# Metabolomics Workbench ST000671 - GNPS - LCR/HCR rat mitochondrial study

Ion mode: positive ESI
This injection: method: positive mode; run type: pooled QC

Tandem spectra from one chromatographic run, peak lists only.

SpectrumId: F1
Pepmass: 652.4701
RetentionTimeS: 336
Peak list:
177.1123   1;
209.1099   2;
277.2059   2;
531.8347   2;
650.3817   1;
652.4709   100
//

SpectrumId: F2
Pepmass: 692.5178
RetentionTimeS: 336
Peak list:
184.0703   14;
692.5230   100
//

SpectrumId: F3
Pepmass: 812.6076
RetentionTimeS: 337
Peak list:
184.0739   39;
625.5247   22;
627.5459   30;
671.4997   100;
754.5154   32;
754.5444   47;
769.4809   27;
777.5232   21;
777.5892   20;
795.4628   12
//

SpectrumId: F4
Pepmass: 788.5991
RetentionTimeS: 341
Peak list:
184.0732   4;
647.5010   100;
730.5366   18
//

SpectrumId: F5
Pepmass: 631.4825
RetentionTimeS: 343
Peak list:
57.0731   69;
121.0694   31;
133.0918   76;
165.0891   72;
233.1863   100;
277.2187   31;
278.2124   47;
375.2447   72;
444.2295   59;
454.2645   100
//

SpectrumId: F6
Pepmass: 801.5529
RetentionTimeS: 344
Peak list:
173.1351   19;
184.0712   26;
197.0827   40;
219.1745   99;
577.5255   69;
660.5217   37;
784.5369   100
//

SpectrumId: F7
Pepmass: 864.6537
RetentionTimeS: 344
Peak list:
184.0757   15;
651.5270   26;
652.5213   20;
652.5466   42;
804.4960   16;
806.5533   47;
806.5813   45;
846.5471   16;
847.5660   83;
864.6436   100
//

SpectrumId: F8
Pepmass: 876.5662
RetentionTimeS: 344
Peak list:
651.5347   100;
789.4506   9;
789.4791   7;
876.5737   92
//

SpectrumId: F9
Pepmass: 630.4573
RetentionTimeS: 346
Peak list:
57.0721   6;
343.3104   2;
531.3935   5;
531.4163   19;
630.4575   100
//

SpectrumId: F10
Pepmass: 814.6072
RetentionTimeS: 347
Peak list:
184.0734   19;
631.4669   19;
672.5020   9;
673.5122   57;
755.4526   11;
756.5514   100;
780.5512   5;
781.5719   6
//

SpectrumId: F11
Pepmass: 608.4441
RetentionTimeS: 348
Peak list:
57.0711   1;
193.1265   2;
233.1875   2;
389.3211   1;
431.7472   1;
487.8035   5;
606.4907   1;
608.4436   100
//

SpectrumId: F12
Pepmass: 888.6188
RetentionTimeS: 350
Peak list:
628.5397   13;
753.3035   5;
830.5711   19;
871.3799   100
//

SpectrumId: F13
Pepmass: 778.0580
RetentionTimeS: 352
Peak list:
184.0725   100;
277.2190   22;
573.5036   21;
595.4618   49;
719.4492   94;
752.5265   25;
756.5402   57;
757.5378   31;
757.5583   45;
758.5639   21
//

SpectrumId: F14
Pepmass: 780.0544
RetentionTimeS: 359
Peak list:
184.0736   100;
389.2354   4;
596.4697   24;
720.4865   5;
752.5645   5
//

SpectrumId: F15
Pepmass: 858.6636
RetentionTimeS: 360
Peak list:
184.0730   41;
185.0767   8;
207.9956   4;
283.2644   15;
427.2489   5;
573.3110   9;
651.5369   6;
673.5273   5;
707.3868   6;
858.6595   100
//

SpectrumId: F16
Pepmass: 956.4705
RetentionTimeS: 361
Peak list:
88.1115   1;
88.1168   3;
869.3737   11;
956.4815   100
//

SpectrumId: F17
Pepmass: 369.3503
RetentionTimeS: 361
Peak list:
81.0690   29;
121.0980   36;
147.1192   39;
149.1354   20;
161.1313   25;
215.1755   100;
259.2363   10;
261.2616   52;
287.2724   22
//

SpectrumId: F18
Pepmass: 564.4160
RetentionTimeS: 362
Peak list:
57.0715   1;
233.1930   3;
423.2682   2;
511.3117   4;
564.4177   100
//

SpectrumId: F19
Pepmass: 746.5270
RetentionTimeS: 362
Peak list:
184.0724   78;
185.0787   15;
186.0791   5;
321.2517   6;
362.2466   44;
385.2754   100;
561.3340   6;
605.4872   38
//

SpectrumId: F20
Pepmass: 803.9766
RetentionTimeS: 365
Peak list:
184.0729   50;
628.5311   12;
782.5604   100;
782.5922   56;
783.5644   93;
783.5986   31
//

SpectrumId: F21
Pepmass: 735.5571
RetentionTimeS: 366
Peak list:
184.0731   17;
185.0756   6;
186.0773   4;
386.2670   1;
735.5615   100
//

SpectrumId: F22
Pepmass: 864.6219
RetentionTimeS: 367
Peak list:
184.0729   12;
806.5682   100;
864.6196   22
//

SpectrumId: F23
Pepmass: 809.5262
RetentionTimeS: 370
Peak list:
184.0730   100;
185.0766   25;
186.0771   13
//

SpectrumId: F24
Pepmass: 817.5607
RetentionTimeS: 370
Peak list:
184.0731   25;
645.4975   8;
646.4775   5;
758.5682   18;
759.5735   100;
783.5953   5;
804.5502   8;
806.5629   37;
808.5606   7;
809.5562   5
//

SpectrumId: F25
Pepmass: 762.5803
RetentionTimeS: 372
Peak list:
125.0000   1;
184.0747   14;
185.0766   6;
186.0788   6;
187.0820   2;
762.5805   100
//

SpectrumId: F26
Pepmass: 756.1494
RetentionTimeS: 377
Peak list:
184.0751   100;
567.4182   15
//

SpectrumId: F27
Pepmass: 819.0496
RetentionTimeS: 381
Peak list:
184.0723   42;
649.5146   43;
758.5577   11;
759.5695   19;
760.5743   100;
785.4315   14;
808.5785   32;
809.5803   22;
810.6028   20;
819.0486   48
//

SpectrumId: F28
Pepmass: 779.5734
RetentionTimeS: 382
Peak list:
184.0741   34;
568.3383   24;
579.5291   8;
580.5356   36;
607.5491   11;
624.4984   19;
637.5233   9;
638.5177   100;
758.5629   24;
759.6014   9
//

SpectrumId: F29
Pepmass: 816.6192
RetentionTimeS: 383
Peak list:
184.0732   30;
576.5035   4;
631.5601   9;
675.5342   42;
717.5195   4;
758.5646   100
//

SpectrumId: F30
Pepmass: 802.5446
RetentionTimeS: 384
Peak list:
184.0690   5;
197.0823   8;
385.2604   8;
385.2767   22;
502.3237   5;
526.3075   14;
784.5809   4;
785.6027   5;
791.6024   4;
802.5480   100
//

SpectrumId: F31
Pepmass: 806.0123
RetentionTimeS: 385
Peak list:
184.0738   100;
600.5122   6;
622.4876   9;
623.4977   30;
746.4802   7;
747.5010   39;
747.5599   18;
784.5770   16;
785.5812   16;
803.9929   9
//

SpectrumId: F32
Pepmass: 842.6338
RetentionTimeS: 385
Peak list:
184.0712   10;
659.4996   5;
783.4828   5;
784.5787   100;
842.6376   14
//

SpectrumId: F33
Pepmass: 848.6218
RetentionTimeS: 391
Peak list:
184.0741   13;
385.2744   6;
386.2773   4;
748.5233   8;
749.5239   32;
788.4824   13;
790.5713   100;
848.6208   46
//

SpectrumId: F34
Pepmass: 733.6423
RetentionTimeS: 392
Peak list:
184.0735   100;
185.0765   31;
186.0776   12;
715.6002   4
//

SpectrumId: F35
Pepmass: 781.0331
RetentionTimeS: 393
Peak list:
184.0734   20;
570.3597   7;
637.5169   16;
638.5402   6;
639.5251   100;
721.4791   6;
781.0299   4
//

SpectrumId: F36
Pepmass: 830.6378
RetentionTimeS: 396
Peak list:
184.0728   24;
625.5090   4;
647.5001   24;
743.5759   5;
771.4876   29;
772.5865   100;
830.6374   34
//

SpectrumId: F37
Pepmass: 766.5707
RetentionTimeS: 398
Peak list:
184.0732   21;
341.3052   8;
625.5184   100
//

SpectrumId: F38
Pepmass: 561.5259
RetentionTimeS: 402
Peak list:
123.1174   4;
422.4009   16;
487.4239   2;
488.4406   15;
561.5332   100
//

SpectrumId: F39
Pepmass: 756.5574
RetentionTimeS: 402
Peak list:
146.9744   2;
184.0717   11;
551.5026   3;
573.4734   5;
614.5207   6;
615.5223   15;
615.5577   3;
697.4700   12;
735.5682   4;
756.5490   100
//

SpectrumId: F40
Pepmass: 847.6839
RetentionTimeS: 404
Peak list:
184.0734   11;
760.5821   100
//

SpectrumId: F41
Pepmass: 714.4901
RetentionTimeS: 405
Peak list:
233.1820   9;
277.2179   28;
283.2675   24;
385.2713   60;
526.2963   100;
603.4284   17;
623.5123   23;
647.4179   12;
664.4631   38;
714.4953   73
//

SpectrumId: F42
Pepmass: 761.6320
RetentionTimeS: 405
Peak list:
125.0006   6;
184.0734   100;
185.0766   31;
759.1595   5
//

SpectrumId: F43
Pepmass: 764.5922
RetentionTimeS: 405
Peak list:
184.0732   7;
186.0788   3;
378.2769   3;
379.2818   4;
385.2733   5;
386.2766   10;
387.2798   7;
579.5347   18;
623.5104   10;
764.5854   100
//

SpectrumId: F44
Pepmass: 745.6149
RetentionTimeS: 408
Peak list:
184.0733   29;
603.5320   3;
604.5366   34;
745.6151   100
//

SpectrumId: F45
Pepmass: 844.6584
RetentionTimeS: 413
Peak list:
184.0742   13;
659.5934   5;
786.5989   100;
844.6500   21
//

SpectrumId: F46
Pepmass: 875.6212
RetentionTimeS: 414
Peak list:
651.5391   100;
774.5476   6;
787.6048   21;
788.5917   11;
788.6187   13;
788.6304   7
//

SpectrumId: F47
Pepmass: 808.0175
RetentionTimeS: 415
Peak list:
184.0735   100;
185.0782   23;
553.3460   4;
625.5150   13;
651.5530   6;
652.5387   16;
666.5595   6;
749.5195   5;
786.6024   30;
787.6074   29
//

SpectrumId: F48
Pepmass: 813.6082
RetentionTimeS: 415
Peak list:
184.0735   16;
185.0767   4;
186.0786   3;
813.6117   100
//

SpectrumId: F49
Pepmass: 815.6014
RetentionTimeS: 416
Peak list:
124.9987   5;
184.0722   100;
185.0766   29;
186.0775   26;
187.0777   15;
674.5182   28;
772.4709   10
//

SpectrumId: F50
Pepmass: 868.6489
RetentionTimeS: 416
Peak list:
184.0729   11;
627.5347   7;
628.5381   24;
768.5471   6;
769.5491   28;
808.4977   5;
810.6018   100;
868.6500   23
//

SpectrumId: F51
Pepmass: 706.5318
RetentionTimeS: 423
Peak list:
184.0734   15;
269.2158   7;
311.2405   3;
361.2770   12;
385.2628   8;
385.2867   7;
387.3008   10;
565.5165   38;
565.5434   3;
706.5404   100
//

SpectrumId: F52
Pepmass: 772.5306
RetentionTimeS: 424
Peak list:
184.0754   94;
311.2914   11;
385.2709   38;
526.2929   21;
603.5436   49;
629.5224   9;
629.5530   11;
630.5710   12;
631.5320   16;
631.5625   100
//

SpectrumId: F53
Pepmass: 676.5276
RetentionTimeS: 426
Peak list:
184.0742   5;
313.2716   50;
364.2607   10;
535.5167   11;
676.5193   100
//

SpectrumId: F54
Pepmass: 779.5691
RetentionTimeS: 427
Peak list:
385.2736   6;
386.2773   15;
387.2805   15;
388.2826   7;
392.2928   4;
393.2974   8;
394.2982   7;
395.3029   2;
638.5510   9;
779.5673   100
//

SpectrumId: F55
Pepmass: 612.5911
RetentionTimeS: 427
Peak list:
59.0643   17;
534.5056   14;
535.5143   18;
535.5330   4;
553.5516   15;
612.6001   100
//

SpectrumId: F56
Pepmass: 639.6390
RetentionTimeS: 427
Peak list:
88.1131   24;
264.2705   14;
282.2812   2;
516.5070   1;
534.5222   25;
534.5504   2;
552.5310   17;
639.6372   100
//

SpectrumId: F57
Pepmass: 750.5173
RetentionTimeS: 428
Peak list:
184.0719   5;
277.2207   11;
361.2698   25;
385.2796   69;
386.2853   13;
387.2999   20;
526.2931   50;
609.5002   25;
609.5385   25;
750.5276   100
//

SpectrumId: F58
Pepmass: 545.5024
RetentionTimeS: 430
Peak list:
472.4165   50;
545.5073   100
//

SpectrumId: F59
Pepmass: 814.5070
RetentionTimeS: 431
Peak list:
184.0739   68;
185.0769   14;
367.2025   7;
814.5141   100
//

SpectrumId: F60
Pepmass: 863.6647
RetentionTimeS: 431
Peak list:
184.0742   15;
385.2770   28;
392.3001   14;
635.5440   14;
762.6078   13;
776.5589   100;
781.5911   6;
803.5201   5
//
